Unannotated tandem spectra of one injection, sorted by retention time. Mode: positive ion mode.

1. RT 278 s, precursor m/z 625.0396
393.9717:2 455.9861:2 475.9941:2 477.9901:4 540.0065:11 558.0159:4 622.0288:100 623.0305:17

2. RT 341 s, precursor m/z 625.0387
393.9727:3 413.9768:2 455.9893:2 475.9955:3 477.9898:5 540.0065:12 558.0168:4 622.0288:100 623.0327:20

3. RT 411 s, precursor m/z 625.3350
393.9709:3 413.9790:2 415.9734:2 455.9870:3 475.9943:4 477.9896:6 540.0063:12 541.0121:3 558.0186:4 622.0291:100 623.0311:26

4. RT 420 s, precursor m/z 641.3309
585.2712:5 639.3224:15 641.3327:100

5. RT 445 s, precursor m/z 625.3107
393.9712:2 475.9937:2 477.9908:5 540.0080:12 541.0113:2 558.0162:4 622.0284:100 623.0310:28

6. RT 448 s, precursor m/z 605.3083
605.3022:100

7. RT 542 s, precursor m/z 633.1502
223.0674:4 224.0647:1 225.0640:3 268.9797:2 285.0068:3 286.0120:2 287.0107:2 343.0120:2 355.0746:2 356.0766:2 357.0677:4 361.0196:3 373.0981:2 633.1483:100

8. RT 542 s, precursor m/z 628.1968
149.0476:14 223.0649:51 224.0672:15 225.0466:22 267.0020:17 281.0537:41 285.0111:29 286.0103:11 297.0869:9 299.0640:42 300.0639:13 341.0165:14 355.0718:100 356.0696:36 357.0695:28 359.0302:20 371.1026:36 429.0877:11

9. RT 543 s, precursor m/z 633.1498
207.0365:2 223.0643:2 224.0636:3 225.0626:2 283.0498:2 287.0056:4 297.0787:2 300.0661:3 343.0161:4 355.0726:3 356.0725:3 357.0722:8 358.0685:4 361.0150:2 361.0440:2 431.0886:2 633.1514:100

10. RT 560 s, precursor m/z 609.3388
184.8881:4 283.2634:3 607.3237:23 609.3378:100

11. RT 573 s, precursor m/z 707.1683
223.0658:2 224.0687:1 225.0622:1 283.0525:1 285.0118:2 299.0650:2 301.0593:2 343.0122:1 355.0703:4 356.0741:4 357.0664:7 358.0747:1 359.0265:1 360.0330:1 361.0295:2 373.0991:2 431.0868:1 707.1686:100

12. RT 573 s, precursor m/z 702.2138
73.0483:9 149.0461:10 223.0655:42 225.0445:8 267.0018:13 281.0514:17 285.0108:23 297.0857:9 299.0642:37 300.0629:8 341.0169:15 355.0708:100 356.0722:30 357.0663:20 359.0286:28 371.1011:22 429.0885:18 430.0913:10

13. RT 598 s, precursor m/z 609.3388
607.3266:26 609.3411:100

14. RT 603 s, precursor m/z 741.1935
147.0662:29 149.0474:36 167.0569:22 221.0862:23 225.0456:18 239.0971:31 281.0518:69 282.0529:28 299.0629:100 300.0640:32 341.0177:28 344.9812:14 355.0701:32 359.0274:53 360.0334:19 415.0374:25 416.0372:15 429.0893:14

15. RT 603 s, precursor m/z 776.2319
223.0656:29 266.9998:13 281.0537:23 285.0125:20 299.0632:28 300.0649:13 341.0192:19 342.0201:8 355.0709:100 356.0716:42 357.0679:16 359.0302:29 360.0293:11 371.1003:25 372.1050:11 373.0962:9 429.0902:21 430.0896:10

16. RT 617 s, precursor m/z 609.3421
283.2625:5 355.0689:7 607.3224:23 609.3411:100

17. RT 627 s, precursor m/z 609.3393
115.9670:6 266.9993:4 299.0593:4 355.0723:7 359.0280:4 607.3277:29 609.3410:100

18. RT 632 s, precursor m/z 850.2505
223.0663:22 267.0009:9 281.0527:19 285.0097:18 297.0840:11 299.0642:30 341.0206:21 355.0712:100 356.0731:37 357.0676:24 359.0301:27 360.0332:10 371.1037:35 372.1020:13 373.0974:10 429.0916:27 430.0852:7 445.1194:13

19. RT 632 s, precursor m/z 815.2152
147.0677:15 149.0473:19 221.0885:10 222.0873:8 225.0460:13 239.0953:22 267.0031:17 281.0515:21 285.0110:18 299.0633:35 300.0621:9 341.0186:11 355.0719:100 356.0724:26 357.0671:14 359.0304:11 400.9834:9 415.0350:13

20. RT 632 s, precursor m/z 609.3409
225.0403:2 299.0605:2 355.0677:5 357.0760:2 607.3222:26 609.3412:100

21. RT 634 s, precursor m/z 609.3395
115.9647:2 283.2614:2 355.0774:4 607.2480:2 607.3235:34 609.3393:100

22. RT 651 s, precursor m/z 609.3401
117.9613:3 285.0101:3 355.0703:2 607.3243:26 609.3392:100

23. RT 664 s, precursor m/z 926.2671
223.0648:22 281.0540:14 285.0085:12 297.0824:9 299.0616:28 341.0174:11 342.0190:8 355.0707:100 356.0728:35 357.0714:27 359.0297:27 371.1019:43 372.1023:13 373.0977:11 429.0903:32 430.0900:19 431.0865:8 445.1192:11

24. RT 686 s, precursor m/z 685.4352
685.2510:1 685.4352:100

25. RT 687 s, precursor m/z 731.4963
69.0474:11 132.9915:4 495.2565:4 551.3307:7 607.3799:5 663.4474:4 685.4308:4 686.4384:39 687.4448:100 688.4388:14

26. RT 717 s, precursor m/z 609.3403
80.9471:5 90.9781:6 132.9902:4 200.9552:6 226.9537:9 283.2683:5 607.3246:24 609.3398:100

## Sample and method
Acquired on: maXis
Sample: method: C18 RP-UHPLC, positive, Bruker maXis Impact; run type: blank
Project: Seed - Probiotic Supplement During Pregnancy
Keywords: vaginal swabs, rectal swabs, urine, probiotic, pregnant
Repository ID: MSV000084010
